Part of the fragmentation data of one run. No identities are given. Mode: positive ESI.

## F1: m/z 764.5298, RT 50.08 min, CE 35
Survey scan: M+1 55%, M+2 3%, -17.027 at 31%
picco 307.300: 4, picco 475.164: 4, picco 567.484: 18, picco 585.480: 100, picco 651.461: 11, picco 652.566: 10, picco 711.277: 4, picco 729.406: 14, picco 745.488: 4, picco 746.591: 4

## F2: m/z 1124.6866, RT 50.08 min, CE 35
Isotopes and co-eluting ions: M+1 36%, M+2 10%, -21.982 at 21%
picco 863.404: 2, picco 864.538: 3, picco 994.674: 3, picco 995.672: 7, picco 1038.531: 4, picco 1065.839: 52, picco 1066.678: 100, picco 1096.710: 4, picco 1105.870: 11, picco 1106.687: 25

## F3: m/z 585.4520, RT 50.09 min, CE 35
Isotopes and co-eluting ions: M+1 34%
picco 461.252: 11, picco 475.390: 20, picco 487.453: 9, picco 493.392: 56, picco 501.486: 9, picco 511.399: 24, picco 515.373: 8, picco 529.376: 9, picco 549.491: 10, picco 567.403: 100

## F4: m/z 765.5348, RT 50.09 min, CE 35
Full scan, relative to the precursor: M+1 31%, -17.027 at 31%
picco 540.348: 22, picco 586.471: 33, picco 635.362: 11, picco 653.581: 100, picco 655.313: 11, picco 656.559: 13, picco 667.339: 11, picco 730.135: 15, picco 746.928: 11, picco 747.688: 20

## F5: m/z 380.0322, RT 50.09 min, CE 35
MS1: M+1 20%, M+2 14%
picco 312.021: 100

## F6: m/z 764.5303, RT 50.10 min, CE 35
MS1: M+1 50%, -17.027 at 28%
picco 493.536: 3, picco 501.289: 5, picco 567.457: 17, picco 583.541: 3, picco 585.445: 100, picco 651.386: 5, picco 652.379: 15, picco 723.477: 3, picco 729.235: 20, picco 746.587: 11

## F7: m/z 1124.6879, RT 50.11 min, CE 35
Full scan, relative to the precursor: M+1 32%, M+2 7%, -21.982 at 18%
picco 863.440: 2, picco 994.561: 4, picco 995.542: 6, picco 1038.600: 4, picco 1065.600: 58, picco 1066.617: 100, picco 1095.686: 3, picco 1096.663: 3, picco 1105.656: 12, picco 1106.648: 22

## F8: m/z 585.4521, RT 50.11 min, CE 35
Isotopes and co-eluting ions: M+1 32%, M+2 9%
picco 309.368: 9, picco 473.375: 9, picco 475.487: 22, picco 487.394: 10, picco 493.436: 53, picco 511.459: 19, picco 515.425: 9, picco 529.398: 8, picco 549.294: 8, picco 567.456: 100

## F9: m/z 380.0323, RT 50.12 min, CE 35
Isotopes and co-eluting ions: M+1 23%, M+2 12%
picco 311.941: 100

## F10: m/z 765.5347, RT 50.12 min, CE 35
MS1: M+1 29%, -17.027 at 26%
picco 317.002: 10, picco 476.745: 10, picco 510.170: 11, picco 540.401: 12, picco 568.644: 11, picco 586.284: 34, picco 636.070: 11, picco 653.508: 100, picco 667.084: 12, picco 667.848: 10

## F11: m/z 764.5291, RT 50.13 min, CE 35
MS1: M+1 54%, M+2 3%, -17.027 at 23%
picco 309.297: 4, picco 511.288: 5, picco 567.494: 18, picco 585.421: 100, picco 623.681: 6, picco 651.555: 9, picco 652.576: 26, picco 711.317: 5, picco 729.200: 15, picco 746.663: 7

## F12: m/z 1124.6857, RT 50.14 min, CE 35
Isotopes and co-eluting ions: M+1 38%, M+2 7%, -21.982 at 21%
picco 994.548: 7, picco 995.697: 6, picco 1037.622: 3, picco 1038.648: 5, picco 1065.632: 94, picco 1066.622: 100, picco 1095.605: 3, picco 1096.699: 4, picco 1105.648: 22, picco 1106.615: 27

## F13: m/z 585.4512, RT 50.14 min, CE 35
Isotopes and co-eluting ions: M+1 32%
picco 335.352: 8, picco 381.418: 7, picco 395.384: 8, picco 461.397: 10, picco 475.421: 22, picco 487.457: 10, picco 493.390: 53, picco 501.357: 9, picco 511.401: 22, picco 567.481: 100

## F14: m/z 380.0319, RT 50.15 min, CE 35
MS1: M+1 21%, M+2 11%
picco 311.977: 100

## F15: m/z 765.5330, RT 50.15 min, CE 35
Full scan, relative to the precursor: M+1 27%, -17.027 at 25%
picco 490.420: 9, picco 553.379: 7, picco 585.562: 18, picco 586.466: 15, picco 610.657: 9, picco 624.221: 8, picco 653.487: 100, picco 655.531: 20, picco 667.435: 14, picco 747.419: 35

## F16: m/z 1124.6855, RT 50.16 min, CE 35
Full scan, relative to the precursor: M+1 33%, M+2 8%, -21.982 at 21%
picco 864.518: 2, picco 994.627: 6, picco 995.613: 7, picco 1038.608: 3, picco 1065.666: 85, picco 1066.610: 100, picco 1095.649: 3, picco 1096.647: 3, picco 1105.698: 21, picco 1106.647: 25

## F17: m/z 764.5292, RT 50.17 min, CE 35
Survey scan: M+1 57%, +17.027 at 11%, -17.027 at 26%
picco 307.262: 4, picco 337.118: 4, picco 493.408: 5, picco 567.500: 12, picco 578.573: 4, picco 585.369: 100, picco 651.530: 10, picco 652.523: 16, picco 723.457: 5, picco 745.786: 9

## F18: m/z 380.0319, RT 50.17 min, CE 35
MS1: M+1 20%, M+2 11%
picco 311.964: 100

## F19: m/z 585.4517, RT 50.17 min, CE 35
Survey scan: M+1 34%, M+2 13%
picco 335.377: 7, picco 461.340: 7, picco 473.332: 7, picco 475.385: 22, picco 487.345: 12, picco 489.391: 7, picco 493.381: 54, picco 501.541: 8, picco 511.474: 22, picco 567.422: 100

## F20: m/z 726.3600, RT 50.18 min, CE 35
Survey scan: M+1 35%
picco 394.425: 13, picco 506.199: 12, picco 575.151: 26, picco 613.737: 100, picco 627.210: 29, picco 628.129: 14, picco 634.839: 15, picco 635.521: 23, picco 707.298: 39, picco 708.280: 53

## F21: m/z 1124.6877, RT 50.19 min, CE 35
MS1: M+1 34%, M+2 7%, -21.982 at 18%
picco 994.606: 7, picco 995.604: 8, picco 1037.600: 3, picco 1038.650: 4, picco 1065.655: 95, picco 1066.651: 100, picco 1095.636: 3, picco 1096.677: 4, picco 1105.689: 21, picco 1106.649: 24

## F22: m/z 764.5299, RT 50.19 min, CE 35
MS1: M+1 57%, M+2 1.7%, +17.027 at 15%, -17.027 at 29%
picco 335.190: 5, picco 475.190: 5, picco 512.256: 6, picco 567.366: 34, picco 585.453: 100, picco 651.442: 15, picco 652.481: 25, picco 711.301: 6, picco 729.359: 15, picco 746.386: 7

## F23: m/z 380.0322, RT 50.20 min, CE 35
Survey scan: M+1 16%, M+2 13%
picco 311.894: 100

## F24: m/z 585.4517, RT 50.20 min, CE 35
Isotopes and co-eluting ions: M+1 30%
picco 381.356: 7, picco 447.483: 7, picco 473.398: 7, picco 475.460: 20, picco 493.492: 47, picco 501.386: 8, picco 511.488: 20, picco 529.526: 8, picco 549.440: 7, picco 567.415: 100

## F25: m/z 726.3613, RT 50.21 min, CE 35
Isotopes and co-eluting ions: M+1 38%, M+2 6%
picco 543.741: 26, picco 585.344: 13, picco 595.320: 35, picco 613.424: 100, picco 614.435: 32, picco 627.425: 24, picco 641.399: 12, picco 689.278: 17, picco 707.562: 25, picco 708.341: 19

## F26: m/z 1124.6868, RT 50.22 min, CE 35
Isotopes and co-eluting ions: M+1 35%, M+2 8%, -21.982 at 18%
picco 994.576: 8, picco 995.655: 6, picco 1037.666: 4, picco 1038.703: 3, picco 1065.669: 100, picco 1066.630: 85, picco 1095.624: 4, picco 1096.694: 3, picco 1105.663: 22, picco 1106.649: 21

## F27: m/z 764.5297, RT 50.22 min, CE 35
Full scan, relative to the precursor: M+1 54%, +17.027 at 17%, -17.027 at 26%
picco 307.074: 6, picco 547.971: 5, picco 567.369: 11, picco 585.427: 100, picco 651.388: 26, picco 652.456: 20, picco 728.868: 7, picco 729.469: 20, picco 746.022: 10, picco 746.714: 12

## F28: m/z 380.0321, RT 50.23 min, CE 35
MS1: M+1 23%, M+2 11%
picco 311.914: 100

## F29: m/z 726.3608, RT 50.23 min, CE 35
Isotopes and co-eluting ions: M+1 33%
picco 514.626: 32, picco 515.427: 30, picco 570.273: 31, picco 613.557: 100, picco 627.382: 75, picco 628.307: 27, picco 633.392: 28, picco 667.493: 74, picco 707.364: 45, picco 708.260: 39

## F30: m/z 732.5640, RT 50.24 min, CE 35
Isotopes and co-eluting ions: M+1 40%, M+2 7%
picco 506.039: 3, picco 547.519: 2, picco 552.515: 12, picco 553.763: 2, picco 570.332: 100, picco 598.461: 3, picco 620.372: 22, picco 658.356: 4, picco 714.413: 6, picco 715.095: 2

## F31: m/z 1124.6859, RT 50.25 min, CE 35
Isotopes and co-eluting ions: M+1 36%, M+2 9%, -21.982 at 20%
picco 863.642: 2, picco 994.587: 5, picco 995.725: 6, picco 1037.742: 3, picco 1038.733: 3, picco 1065.708: 58, picco 1066.637: 100, picco 1096.751: 4, picco 1105.749: 13, picco 1106.635: 23

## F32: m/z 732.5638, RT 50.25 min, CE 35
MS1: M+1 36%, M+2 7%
picco 534.710: 1, picco 552.553: 13, picco 570.371: 100, picco 571.018: 2, picco 591.617: 3, picco 593.935: 1, picco 620.470: 13, picco 658.427: 1, picco 714.616: 6

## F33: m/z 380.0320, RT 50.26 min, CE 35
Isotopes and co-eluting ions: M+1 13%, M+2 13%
picco 311.975: 100

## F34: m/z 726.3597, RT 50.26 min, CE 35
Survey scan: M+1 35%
picco 329.198: 37, picco 435.382: 32, picco 469.268: 39, picco 613.242: 100, picco 614.289: 75, picco 627.604: 51, picco 648.302: 43, picco 655.531: 27, picco 707.452: 27, picco 708.806: 27

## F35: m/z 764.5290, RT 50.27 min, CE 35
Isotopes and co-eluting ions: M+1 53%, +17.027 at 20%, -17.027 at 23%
picco 335.407: 5, picco 520.464: 4, picco 567.409: 20, picco 585.500: 100, picco 589.338: 5, picco 651.364: 22, picco 652.423: 22, picco 729.302: 22, picco 745.671: 5, picco 746.379: 14

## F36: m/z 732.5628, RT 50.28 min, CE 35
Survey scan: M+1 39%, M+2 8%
picco 477.392: 1, picco 534.397: 1, picco 552.457: 10, picco 569.697: 2, picco 570.431: 100, picco 611.327: 2, picco 619.529: 2, picco 620.441: 7, picco 682.840: 1, picco 714.334: 3

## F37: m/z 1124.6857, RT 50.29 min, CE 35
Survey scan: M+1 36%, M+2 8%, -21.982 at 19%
picco 994.531: 4, picco 995.570: 7, picco 1038.766: 4, picco 1062.744: 2, picco 1065.662: 47, picco 1066.637: 100, picco 1067.641: 2, picco 1096.738: 4, picco 1105.636: 11, picco 1106.646: 26

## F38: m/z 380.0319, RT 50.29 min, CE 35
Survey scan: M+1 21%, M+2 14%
picco 311.897: 100

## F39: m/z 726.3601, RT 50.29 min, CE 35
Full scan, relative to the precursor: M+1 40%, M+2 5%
picco 537.677: 15, picco 596.286: 28, picco 609.176: 37, picco 613.420: 100, picco 614.667: 35, picco 627.593: 18, picco 640.299: 13, picco 705.531: 13, picco 707.397: 45, picco 709.055: 21

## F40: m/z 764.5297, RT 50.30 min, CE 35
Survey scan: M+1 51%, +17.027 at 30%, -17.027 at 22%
picco 335.231: 8, picco 567.459: 15, picco 585.398: 100, picco 623.285: 10, picco 651.459: 26, picco 652.512: 61, picco 705.799: 10, picco 728.698: 12, picco 729.447: 19, picco 746.426: 30

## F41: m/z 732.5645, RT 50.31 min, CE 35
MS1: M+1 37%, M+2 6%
picco 534.260: 2, picco 552.551: 12, picco 570.355: 100, picco 620.513: 5, picco 714.503: 4

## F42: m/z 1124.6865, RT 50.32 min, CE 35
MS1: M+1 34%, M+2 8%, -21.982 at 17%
picco 863.441: 3, picco 994.638: 6, picco 995.677: 6, picco 1038.640: 3, picco 1065.699: 78, picco 1066.654: 100, picco 1095.655: 3, picco 1096.672: 3, picco 1105.699: 18, picco 1106.661: 23

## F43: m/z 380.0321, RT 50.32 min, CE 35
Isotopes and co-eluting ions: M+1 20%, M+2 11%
picco 311.932: 100

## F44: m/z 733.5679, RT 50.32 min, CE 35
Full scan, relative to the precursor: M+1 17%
picco 468.662: 6, picco 542.422: 3, picco 553.442: 16, picco 570.449: 29, picco 571.453: 100, picco 621.518: 9, picco 631.303: 4, picco 635.517: 4, picco 715.503: 8, picco 716.471: 3

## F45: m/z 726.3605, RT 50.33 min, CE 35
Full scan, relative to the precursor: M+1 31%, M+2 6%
picco 497.409: 45, picco 540.016: 26, picco 597.599: 9, picco 611.423: 33, picco 612.645: 15, picco 613.490: 100, picco 614.971: 22, picco 627.701: 19, picco 655.578: 10, picco 707.606: 28

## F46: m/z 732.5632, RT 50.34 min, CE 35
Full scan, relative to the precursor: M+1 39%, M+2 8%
picco 520.378: 1, picco 551.777: 1, picco 552.574: 8, picco 570.320: 100, picco 619.362: 2, picco 620.434: 3, picco 714.525: 4

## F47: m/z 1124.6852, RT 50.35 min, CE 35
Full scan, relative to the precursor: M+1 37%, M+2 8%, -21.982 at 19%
picco 994.626: 7, picco 995.589: 7, picco 1037.622: 3, picco 1038.673: 4, picco 1065.642: 81, picco 1066.600: 100, picco 1095.626: 3, picco 1096.669: 4, picco 1105.662: 19, picco 1106.615: 25

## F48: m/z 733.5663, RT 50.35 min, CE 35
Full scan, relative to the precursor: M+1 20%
picco 468.927: 5, picco 525.585: 4, picco 553.493: 19, picco 570.702: 55, picco 571.511: 100, picco 621.511: 20, picco 627.418: 7, picco 635.671: 5, picco 663.353: 5, picco 715.471: 16

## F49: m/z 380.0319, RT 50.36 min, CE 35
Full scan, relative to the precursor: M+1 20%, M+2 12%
picco 311.923: 100

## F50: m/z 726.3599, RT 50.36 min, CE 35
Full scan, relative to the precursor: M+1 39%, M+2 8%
picco 469.061: 25, picco 539.235: 21, picco 601.373: 15, picco 609.238: 17, picco 612.284: 21, picco 613.446: 100, picco 614.649: 29, picco 655.513: 14, picco 686.462: 22, picco 707.632: 29

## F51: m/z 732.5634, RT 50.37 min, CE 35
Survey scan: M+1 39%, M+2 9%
picco 552.487: 10, picco 570.495: 100, picco 619.367: 2, picco 620.360: 3, picco 714.307: 2

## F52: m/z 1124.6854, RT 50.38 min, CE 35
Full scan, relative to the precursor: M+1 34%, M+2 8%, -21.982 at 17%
picco 863.517: 2, picco 994.584: 8, picco 995.592: 8, picco 1038.710: 4, picco 1065.646: 88, picco 1066.671: 100, picco 1095.673: 3, picco 1096.761: 4, picco 1105.674: 22, picco 1106.655: 26

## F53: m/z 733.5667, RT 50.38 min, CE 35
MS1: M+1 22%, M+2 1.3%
picco 438.996: 5, picco 552.640: 7, picco 553.721: 30, picco 570.393: 38, picco 571.334: 100, picco 612.263: 12, picco 621.472: 36, picco 673.334: 6, picco 702.361: 13, picco 715.350: 10

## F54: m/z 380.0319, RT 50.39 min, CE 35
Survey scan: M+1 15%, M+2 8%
picco 311.924: 100

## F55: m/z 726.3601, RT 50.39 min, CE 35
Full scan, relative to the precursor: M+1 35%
picco 283.747: 12, picco 469.265: 14, picco 556.145: 11, picco 556.795: 19, picco 575.596: 14, picco 613.475: 100, picco 627.662: 12, picco 657.177: 16, picco 707.792: 46, picco 710.314: 16

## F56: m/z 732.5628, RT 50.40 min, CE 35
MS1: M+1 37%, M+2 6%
picco 534.223: 1, picco 552.427: 9, picco 570.369: 100, picco 619.454: 2, picco 620.484: 2, picco 714.329: 2

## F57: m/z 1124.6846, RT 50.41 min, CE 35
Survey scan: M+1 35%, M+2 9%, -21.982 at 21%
picco 863.532: 2, picco 994.536: 5, picco 995.545: 6, picco 1038.604: 3, picco 1065.617: 57, picco 1066.597: 100, picco 1067.574: 3, picco 1096.649: 4, picco 1105.619: 13, picco 1106.669: 24

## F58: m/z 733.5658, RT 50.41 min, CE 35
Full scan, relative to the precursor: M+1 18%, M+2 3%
picco 453.369: 5, picco 553.471: 11, picco 570.399: 13, picco 571.488: 100, picco 611.743: 1, picco 621.546: 10, picco 647.844: 4, picco 699.670: 2, picco 705.583: 2, picco 715.439: 6

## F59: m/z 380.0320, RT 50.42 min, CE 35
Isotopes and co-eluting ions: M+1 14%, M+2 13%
picco 311.943: 100

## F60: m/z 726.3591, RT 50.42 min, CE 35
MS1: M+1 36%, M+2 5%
picco 335.393: 17, picco 413.320: 30, picco 497.025: 16, picco 613.254: 100, picco 626.783: 15, picco 631.304: 16, picco 636.534: 17, picco 668.430: 20, picco 707.577: 34, picco 708.296: 32

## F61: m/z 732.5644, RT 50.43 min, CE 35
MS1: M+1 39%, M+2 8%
picco 534.310: 1, picco 552.522: 10, picco 570.337: 100, picco 619.394: 1, picco 620.426: 2, picco 714.434: 2

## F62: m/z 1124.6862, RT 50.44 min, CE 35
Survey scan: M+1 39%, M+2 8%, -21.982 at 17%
picco 994.551: 8, picco 995.685: 6, picco 1037.665: 3, picco 1038.681: 5, picco 1065.584: 89, picco 1066.624: 100, picco 1095.560: 3, picco 1096.645: 4, picco 1105.667: 22, picco 1106.618: 24

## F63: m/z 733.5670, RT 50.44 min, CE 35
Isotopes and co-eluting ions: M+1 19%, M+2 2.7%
picco 455.047: 2, picco 522.154: 3, picco 535.829: 2, picco 553.479: 10, picco 563.417: 2, picco 570.518: 27, picco 571.427: 100, picco 621.382: 8, picco 668.564: 2, picco 715.426: 8

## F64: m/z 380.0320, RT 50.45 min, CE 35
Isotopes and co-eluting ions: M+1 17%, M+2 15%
picco 312.003: 100

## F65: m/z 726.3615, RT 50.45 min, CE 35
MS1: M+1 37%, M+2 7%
picco 388.280: 16, picco 469.472: 11, picco 524.654: 16, picco 613.427: 100, picco 614.600: 19, picco 627.295: 11, picco 641.397: 9, picco 654.737: 17, picco 707.690: 58, picco 709.668: 21

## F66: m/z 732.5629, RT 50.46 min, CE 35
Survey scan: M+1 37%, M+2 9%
picco 534.523: 2, picco 552.545: 9, picco 570.336: 100, picco 620.463: 3, picco 714.470: 3

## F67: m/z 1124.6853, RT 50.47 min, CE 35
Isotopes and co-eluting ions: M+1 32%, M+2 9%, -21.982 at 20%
picco 994.549: 8, picco 995.624: 6, picco 1037.708: 3, picco 1038.678: 4, picco 1065.653: 100, picco 1066.645: 90, picco 1095.599: 3, picco 1096.685: 4, picco 1105.659: 26, picco 1106.659: 24

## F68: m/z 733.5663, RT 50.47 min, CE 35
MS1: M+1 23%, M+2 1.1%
picco 535.393: 1, picco 545.496: 1, picco 552.407: 2, picco 553.384: 8, picco 571.295: 100, picco 592.058: 2, picco 621.413: 3, picco 647.524: 1, picco 715.488: 5

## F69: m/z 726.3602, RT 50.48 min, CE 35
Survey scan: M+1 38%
picco 385.181: 55, picco 557.352: 45, picco 578.391: 39, picco 611.455: 56, picco 613.550: 100, picco 635.543: 34, picco 637.316: 56, picco 654.475: 39, picco 667.647: 39, picco 707.483: 59

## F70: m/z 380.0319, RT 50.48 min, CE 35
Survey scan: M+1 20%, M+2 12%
picco 311.936: 100

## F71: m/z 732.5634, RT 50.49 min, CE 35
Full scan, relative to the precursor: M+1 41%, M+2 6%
picco 520.263: 1, picco 534.312: 1, picco 552.480: 12, picco 570.347: 100, picco 620.479: 3, picco 714.384: 3

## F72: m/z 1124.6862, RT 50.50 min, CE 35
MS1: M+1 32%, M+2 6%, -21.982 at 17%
picco 994.586: 8, picco 995.710: 6, picco 1037.631: 3, picco 1038.610: 4, picco 1065.696: 100, picco 1066.622: 87, picco 1095.574: 4, picco 1096.701: 4, picco 1105.695: 21, picco 1106.635: 23

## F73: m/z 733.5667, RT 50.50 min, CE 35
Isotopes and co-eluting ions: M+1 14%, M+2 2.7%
picco 451.479: 1, picco 507.681: 1, picco 509.440: 1, picco 522.333: 2, picco 534.486: 1, picco 553.527: 8, picco 571.297: 100, picco 621.501: 6, picco 715.520: 5, picco 716.383: 2

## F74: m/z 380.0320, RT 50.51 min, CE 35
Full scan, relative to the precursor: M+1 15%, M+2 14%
picco 311.953: 100

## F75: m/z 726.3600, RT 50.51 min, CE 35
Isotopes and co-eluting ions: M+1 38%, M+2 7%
picco 299.097: 15, picco 353.178: 17, picco 470.399: 34, picco 609.452: 32, picco 610.371: 13, picco 613.492: 100, picco 627.571: 45, picco 655.486: 14, picco 680.670: 15, picco 707.630: 40

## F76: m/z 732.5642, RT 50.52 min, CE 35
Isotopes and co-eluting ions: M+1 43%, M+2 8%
picco 534.406: 1, picco 552.531: 8, picco 570.332: 100, picco 619.488: 1, picco 620.333: 1, picco 714.464: 2

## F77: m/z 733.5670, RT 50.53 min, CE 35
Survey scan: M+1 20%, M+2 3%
picco 520.828: 3, picco 521.523: 3, picco 552.823: 6, picco 553.596: 10, picco 570.523: 32, picco 571.472: 100, picco 612.045: 2, picco 621.317: 8, picco 635.343: 4, picco 715.666: 8

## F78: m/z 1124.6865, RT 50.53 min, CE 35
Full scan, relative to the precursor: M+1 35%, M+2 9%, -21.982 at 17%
picco 994.613: 6, picco 995.628: 6, picco 1037.636: 3, picco 1038.667: 4, picco 1065.695: 100, picco 1066.644: 92, picco 1095.702: 3, picco 1096.729: 3, picco 1105.703: 21, picco 1106.645: 23

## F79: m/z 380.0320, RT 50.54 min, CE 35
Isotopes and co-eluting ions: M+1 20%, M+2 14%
picco 311.947: 100

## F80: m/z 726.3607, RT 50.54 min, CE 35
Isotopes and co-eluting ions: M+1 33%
picco 405.762: 19, picco 469.348: 28, picco 577.727: 16, picco 612.336: 25, picco 613.402: 100, picco 614.510: 17, picco 669.864: 12, picco 699.441: 15, picco 707.413: 39, picco 708.387: 29

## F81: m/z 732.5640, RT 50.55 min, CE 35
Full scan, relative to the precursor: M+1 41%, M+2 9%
picco 519.402: 1, picco 552.493: 9, picco 570.348: 100, picco 619.426: 1, picco 620.467: 2, picco 714.481: 3

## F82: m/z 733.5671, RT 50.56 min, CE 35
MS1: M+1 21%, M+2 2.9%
picco 262.990: 3, picco 381.952: 3, picco 553.496: 12, picco 570.581: 27, picco 571.448: 100, picco 572.090: 3, picco 620.359: 4, picco 621.588: 8, picco 692.513: 2, picco 715.695: 4

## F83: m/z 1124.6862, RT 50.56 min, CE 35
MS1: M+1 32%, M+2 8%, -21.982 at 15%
picco 863.516: 3, picco 994.518: 5, picco 995.581: 6, picco 1038.667: 4, picco 1065.686: 73, picco 1066.645: 100, picco 1095.731: 3, picco 1096.684: 3, picco 1105.666: 17, picco 1106.663: 24

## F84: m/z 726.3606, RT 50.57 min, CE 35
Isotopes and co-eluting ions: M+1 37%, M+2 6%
picco 415.257: 10, picco 596.392: 23, picco 608.439: 21, picco 613.268: 100, picco 614.577: 13, picco 623.211: 13, picco 627.577: 11, picco 695.542: 23, picco 707.548: 50, picco 708.466: 38

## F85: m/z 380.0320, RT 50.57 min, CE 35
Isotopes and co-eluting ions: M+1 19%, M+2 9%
picco 311.908: 100

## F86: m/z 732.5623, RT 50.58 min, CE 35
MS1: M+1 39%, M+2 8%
picco 519.369: 1, picco 534.514: 1, picco 552.443: 11, picco 570.363: 100, picco 619.376: 1, picco 620.491: 2, picco 714.438: 2

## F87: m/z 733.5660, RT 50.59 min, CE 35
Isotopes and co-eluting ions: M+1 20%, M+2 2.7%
picco 451.514: 7, picco 521.052: 6, picco 551.959: 3, picco 553.457: 16, picco 570.758: 51, picco 571.533: 100, picco 620.731: 3, picco 621.677: 4, picco 635.700: 3, picco 715.277: 9

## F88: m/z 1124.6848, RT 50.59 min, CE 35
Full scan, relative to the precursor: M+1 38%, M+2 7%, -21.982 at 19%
picco 864.626: 2, picco 994.775: 6, picco 995.684: 6, picco 1037.672: 3, picco 1038.618: 4, picco 1065.636: 75, picco 1066.628: 100, picco 1096.620: 4, picco 1105.638: 17, picco 1106.642: 27

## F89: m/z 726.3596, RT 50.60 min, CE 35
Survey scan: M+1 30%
picco 488.837: 15, picco 595.405: 13, picco 596.484: 62, picco 607.566: 17, picco 609.400: 20, picco 613.296: 100, picco 627.359: 33, picco 695.252: 11, picco 708.513: 43, picco 716.888: 13

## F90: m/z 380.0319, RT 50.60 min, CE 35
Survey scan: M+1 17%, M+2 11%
picco 311.912: 100

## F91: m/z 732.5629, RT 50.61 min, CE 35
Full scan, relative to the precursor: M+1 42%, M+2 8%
picco 519.352: 1, picco 534.318: 2, picco 552.391: 8, picco 570.367: 100, picco 619.477: 1, picco 620.382: 2, picco 714.414: 3

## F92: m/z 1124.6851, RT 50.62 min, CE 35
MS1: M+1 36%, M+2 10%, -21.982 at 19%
picco 994.631: 8, picco 995.609: 6, picco 1037.666: 4, picco 1038.689: 4, picco 1065.671: 100, picco 1066.641: 89, picco 1095.582: 3, picco 1096.643: 3, picco 1105.669: 23, picco 1106.647: 23

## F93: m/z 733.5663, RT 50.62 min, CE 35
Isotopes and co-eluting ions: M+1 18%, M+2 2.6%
picco 328.762: 6, picco 520.227: 10, picco 521.232: 9, picco 553.437: 11, picco 570.402: 17, picco 571.376: 100, picco 621.671: 9, picco 635.469: 6, picco 689.427: 5, picco 715.421: 19

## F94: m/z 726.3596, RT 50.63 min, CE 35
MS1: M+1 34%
picco 429.815: 52, picco 509.117: 66, picco 560.562: 35, picco 582.734: 35, picco 597.619: 35, picco 609.250: 85, picco 613.449: 100, picco 627.489: 55, picco 707.985: 96, picco 709.197: 69

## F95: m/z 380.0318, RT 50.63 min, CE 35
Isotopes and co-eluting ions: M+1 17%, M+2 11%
picco 311.912: 100

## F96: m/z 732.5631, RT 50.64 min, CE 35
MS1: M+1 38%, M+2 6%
picco 453.321: 1, picco 519.289: 3, picco 520.357: 2, picco 552.438: 7, picco 570.365: 100, picco 619.528: 3, picco 620.514: 1, picco 714.388: 3

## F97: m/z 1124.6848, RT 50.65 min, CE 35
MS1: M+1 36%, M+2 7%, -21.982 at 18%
picco 994.573: 8, picco 995.622: 7, picco 1037.707: 3, picco 1038.687: 4, picco 1065.649: 100, picco 1066.641: 90, picco 1095.645: 4, picco 1096.710: 4, picco 1105.678: 25, picco 1106.649: 23

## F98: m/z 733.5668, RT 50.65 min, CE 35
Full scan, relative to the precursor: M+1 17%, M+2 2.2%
picco 452.492: 5, picco 521.250: 6, picco 552.657: 3, picco 553.338: 8, picco 570.500: 25, picco 571.384: 100, picco 606.354: 3, picco 621.468: 11, picco 623.183: 5, picco 715.588: 13

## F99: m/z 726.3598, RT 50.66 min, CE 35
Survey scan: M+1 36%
picco 429.431: 9, picco 557.137: 9, picco 609.166: 14, picco 613.529: 100, picco 614.571: 16, picco 627.487: 24, picco 655.376: 12, picco 662.314: 9, picco 707.768: 16, picco 708.446: 19

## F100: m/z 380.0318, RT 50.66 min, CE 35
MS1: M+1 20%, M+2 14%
picco 311.928: 100

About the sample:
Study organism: Brassica oleracea var. capitata
Acquired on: LTQ-FT (Thermo Fisher Scientific)
Sample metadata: cultivar: Kanroku; tissue: leaf; organism: Brassica oleracea var. capitata
Project: Comparison of leaf metabolites among cabbage varieties
